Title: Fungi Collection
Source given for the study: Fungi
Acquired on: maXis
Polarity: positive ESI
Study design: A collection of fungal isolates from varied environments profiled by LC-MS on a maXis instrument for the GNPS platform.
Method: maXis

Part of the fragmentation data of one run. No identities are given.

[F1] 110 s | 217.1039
* 97.9948 ; intensité 42
* 106.9976 ; intensité 30
* 116.0066 ; intensité 46
* 117.0045 ; intensité 15
* 137.0006 ; intensité 70
* 137.9982 ; intensité 15
* 146.0066 ; intensité 100
* 147.0039 ; intensité 26
* 176.0083 ; intensité 19
* 217.1068 ; intensité 19

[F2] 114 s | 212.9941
* 97.9950 ; intensité 49
* 98.9781 ; intensité 7
* 106.9979 ; intensité 40
* 116.0058 ; intensité 64
* 125.0117 ; intensité 10
* 125.9852 ; intensité 10
* 132.0718 ; intensité 7
* 137.0004 ; intensité 63
* 146.0067 ; intensité 100
* 176.0073 ; intensité 39

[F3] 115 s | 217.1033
* 97.9928 ; intensité 21
* 107.0006 ; intensité 29
* 116.0071 ; intensité 38
* 117.0089 ; intensité 17
* 136.9999 ; intensité 56
* 138.0019 ; intensité 18
* 146.0058 ; intensité 100
* 147.0020 ; intensité 26
* 176.0044 ; intensité 22
* 177.0054 ; intensité 16

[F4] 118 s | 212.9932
* 97.9942 ; intensité 22
* 107.0002 ; intensité 20
* 116.0070 ; intensité 33
* 117.0075 ; intensité 7
* 117.9953 ; intensité 7
* 125.0094 ; intensité 12
* 137.0008 ; intensité 40
* 146.0059 ; intensité 100
* 176.0045 ; intensité 36
* 191.9651 ; intensité 7

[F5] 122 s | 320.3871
* 162.9737 ; intensité 100
* 163.9744 ; intensité 6
* 164.9671 ; intensité 7
* 180.9808 ; intensité 40
* 181.9860 ; intensité 7
* 182.9827 ; intensité 7
* 240.9878 ; intensité 89
* 241.9868 ; intensité 24
* 242.9741 ; intensité 17
* 244.9815 ; intensité 6

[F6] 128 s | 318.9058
* 162.9726 ; intensité 100
* 163.9751 ; intensité 5
* 164.9686 ; intensité 8
* 180.9855 ; intensité 42
* 182.9834 ; intensité 6
* 240.9881 ; intensité 80
* 241.9874 ; intensité 7
* 242.9751 ; intensité 8
* 258.9913 ; intensité 5
* 261.0052 ; intensité 4

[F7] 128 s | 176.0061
* 97.9943 ; intensité 81
* 98.9929 ; intensité 9
* 106.9995 ; intensité 100
* 107.9985 ; intensité 13
* 116.0057 ; intensité 78
* 125.0097 ; intensité 22
* 137.0009 ; intensité 93
* 137.9982 ; intensité 16
* 146.0070 ; intensité 84
* 147.0058 ; intensité 25

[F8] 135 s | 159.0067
* 97.9935 ; intensité 40
* 98.9935 ; intensité 15
* 106.9991 ; intensité 63
* 108.9962 ; intensité 11
* 116.0064 ; intensité 100
* 117.0027 ; intensité 12
* 125.0125 ; intensité 15
* 136.9980 ; intensité 44
* 137.9969 ; intensité 12
* 146.0065 ; intensité 56

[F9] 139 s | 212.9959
* 97.9923 ; intensité 20
* 106.9999 ; intensité 27
* 116.0075 ; intensité 46
* 125.0126 ; intensité 10
* 133.0554 ; intensité 7
* 134.9852 ; intensité 16
* 137.0001 ; intensité 100
* 146.0068 ; intensité 72
* 164.9282 ; intensité 8
* 176.0072 ; intensité 13

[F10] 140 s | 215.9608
* 97.9948 ; intensité 53
* 107.0018 ; intensité 48
* 116.0068 ; intensité 48
* 125.0143 ; intensité 21
* 137.0010 ; intensité 84
* 138.0000 ; intensité 14
* 139.0021 ; intensité 16
* 146.0062 ; intensité 100
* 147.0041 ; intensité 27
* 176.0084 ; intensité 26

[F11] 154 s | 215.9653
* 97.9938 ; intensité 34
* 98.9958 ; intensité 10
* 107.0009 ; intensité 37
* 116.0039 ; intensité 29
* 137.0014 ; intensité 100
* 138.9949 ; intensité 15
* 146.0074 ; intensité 92
* 147.0013 ; intensité 11
* 176.0090 ; intensité 22
* 177.0010 ; intensité 18

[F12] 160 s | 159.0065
* 97.9944 ; intensité 62
* 107.0002 ; intensité 100
* 107.9978 ; intensité 21
* 116.0043 ; intensité 69
* 117.0019 ; intensité 26
* 118.0018 ; intensité 14
* 125.0107 ; intensité 18
* 136.9995 ; intensité 25
* 137.9965 ; intensité 18
* 146.0067 ; intensité 41

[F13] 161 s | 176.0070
* 97.9947 ; intensité 63
* 98.9918 ; intensité 14
* 106.9996 ; intensité 77
* 107.9960 ; intensité 12
* 116.0061 ; intensité 100
* 117.0004 ; intensité 9
* 125.0106 ; intensité 10
* 136.9999 ; intensité 96
* 137.9986 ; intensité 16
* 146.0075 ; intensité 85

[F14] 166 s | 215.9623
* 97.9956 ; intensité 17
* 107.0008 ; intensité 24
* 116.0052 ; intensité 36
* 125.0122 ; intensité 9
* 137.0009 ; intensité 67
* 137.9974 ; intensité 10
* 139.0030 ; intensité 11
* 146.0068 ; intensité 100
* 147.0093 ; intensité 20
* 176.0072 ; intensité 31

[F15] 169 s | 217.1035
* 97.9934 ; intensité 45
* 106.9988 ; intensité 55
* 107.9962 ; intensité 16
* 116.0054 ; intensité 72
* 117.0017 ; intensité 32
* 137.0000 ; intensité 85
* 137.9989 ; intensité 56
* 146.0067 ; intensité 100
* 147.0078 ; intensité 26
* 176.0034 ; intensité 34

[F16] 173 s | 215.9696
* 97.9933 ; intensité 14
* 106.9991 ; intensité 26
* 116.0053 ; intensité 35
* 117.0020 ; intensité 9
* 137.0006 ; intensité 100
* 137.9991 ; intensité 17
* 146.0053 ; intensité 69
* 147.0019 ; intensité 17
* 176.0087 ; intensité 26
* 177.0063 ; intensité 12

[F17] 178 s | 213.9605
* 90.9845 ; intensité 7
* 97.9963 ; intensité 22
* 106.9989 ; intensité 46
* 107.9990 ; intensité 7
* 116.0048 ; intensité 35
* 136.9992 ; intensité 84
* 137.9907 ; intensité 13
* 146.0072 ; intensité 100
* 147.0060 ; intensité 9
* 176.0078 ; intensité 37

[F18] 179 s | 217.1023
* 97.9955 ; intensité 38
* 106.9998 ; intensité 50
* 116.0036 ; intensité 60
* 136.9996 ; intensité 84
* 137.9962 ; intensité 25
* 138.9980 ; intensité 17
* 146.0076 ; intensité 100
* 147.0042 ; intensité 21
* 176.0092 ; intensité 27
* 217.1017 ; intensité 18

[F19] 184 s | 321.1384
* 162.9738 ; intensité 100
* 163.9726 ; intensité 8
* 164.9707 ; intensité 10
* 166.9718 ; intensité 7
* 180.9834 ; intensité 32
* 240.9877 ; intensité 31
* 241.9909 ; intensité 14
* 242.9839 ; intensité 10
* 244.9720 ; intensité 6
* 258.9928 ; intensité 8

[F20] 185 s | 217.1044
* 97.9967 ; intensité 21
* 107.0015 ; intensité 30
* 116.0050 ; intensité 56
* 137.0006 ; intensité 90
* 138.0000 ; intensité 22
* 140.0068 ; intensité 15
* 146.0070 ; intensité 100
* 147.0073 ; intensité 15
* 176.0091 ; intensité 44
* 217.1064 ; intensité 16

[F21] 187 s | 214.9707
* 97.9957 ; intensité 32
* 106.9991 ; intensité 30
* 116.0044 ; intensité 33
* 125.0078 ; intensité 8
* 136.9995 ; intensité 82
* 137.9990 ; intensité 17
* 138.9959 ; intensité 8
* 146.0048 ; intensité 100
* 147.0052 ; intensité 13
* 176.0094 ; intensité 31

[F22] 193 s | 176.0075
* 97.9941 ; intensité 45
* 106.9989 ; intensité 77
* 107.9964 ; intensité 14
* 116.0059 ; intensité 100
* 117.0011 ; intensité 12
* 125.0122 ; intensité 10
* 137.0007 ; intensité 52
* 137.9995 ; intensité 10
* 146.0072 ; intensité 46
* 147.0063 ; intensité 14

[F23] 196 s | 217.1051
* 97.9935 ; intensité 17
* 106.9998 ; intensité 30
* 116.0068 ; intensité 43
* 137.0021 ; intensité 93
* 138.0027 ; intensité 27
* 146.0070 ; intensité 100
* 147.0069 ; intensité 13
* 159.0043 ; intensité 15
* 176.0079 ; intensité 14
* 217.1056 ; intensité 19

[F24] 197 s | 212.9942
* 97.9952 ; intensité 10
* 107.0001 ; intensité 20
* 116.0042 ; intensité 32
* 137.0024 ; intensité 44
* 137.9941 ; intensité 6
* 145.9503 ; intensité 8
* 146.0065 ; intensité 100
* 146.9975 ; intensité 7
* 176.0067 ; intensité 15
* 211.0913 ; intensité 11

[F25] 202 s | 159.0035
* 89.9755 ; intensité 11
* 97.9942 ; intensité 49
* 106.9996 ; intensité 55
* 107.9746 ; intensité 11
* 116.0058 ; intensité 100
* 117.0029 ; intensité 26
* 125.0082 ; intensité 15
* 136.9978 ; intensité 26
* 146.0014 ; intensité 14
* 147.0049 ; intensité 10

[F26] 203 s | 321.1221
* 162.9727 ; intensité 100
* 163.9767 ; intensité 12
* 164.9698 ; intensité 15
* 166.9617 ; intensité 6
* 180.9833 ; intensité 33
* 181.9913 ; intensité 6
* 182.9797 ; intensité 6
* 240.9876 ; intensité 44
* 242.9750 ; intensité 9
* 262.9876 ; intensité 6

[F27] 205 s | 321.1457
* 134.9822 ; intensité 6
* 162.9725 ; intensité 100
* 164.9693 ; intensité 11
* 166.9630 ; intensité 8
* 180.9827 ; intensité 49
* 182.9782 ; intensité 9
* 240.9863 ; intensité 54
* 242.9739 ; intensité 12
* 258.9978 ; intensité 11
* 260.9814 ; intensité 6

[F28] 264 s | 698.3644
* 156.0375 ; intensité 32
* 259.0792 ; intensité 30
* 263.2253 ; intensité 27
* 355.2974 ; intensité 46
* 359.6632 ; intensité 52
* 365.0785 ; intensité 37
* 365.1094 ; intensité 70
* 539.3114 ; intensité 100
* 698.3589 ; intensité 40

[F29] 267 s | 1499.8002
* 512.2347 ; intensité 14
* 512.7564 ; intensité 7
* 513.2487 ; intensité 7
* 515.2629 ; intensité 100
* 515.9842 ; intensité 4
* 516.2654 ; intensité 35
* 517.2643 ; intensité 7
* 1007.4565 ; intensité 5
* 1007.5275 ; intensité 12
* 1008.5201 ; intensité 11

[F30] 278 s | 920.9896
* 670.6594 ; intensité 79
* 681.3582 ; intensité 61
* 789.9949 ; intensité 100
* 836.4752 ; intensité 54
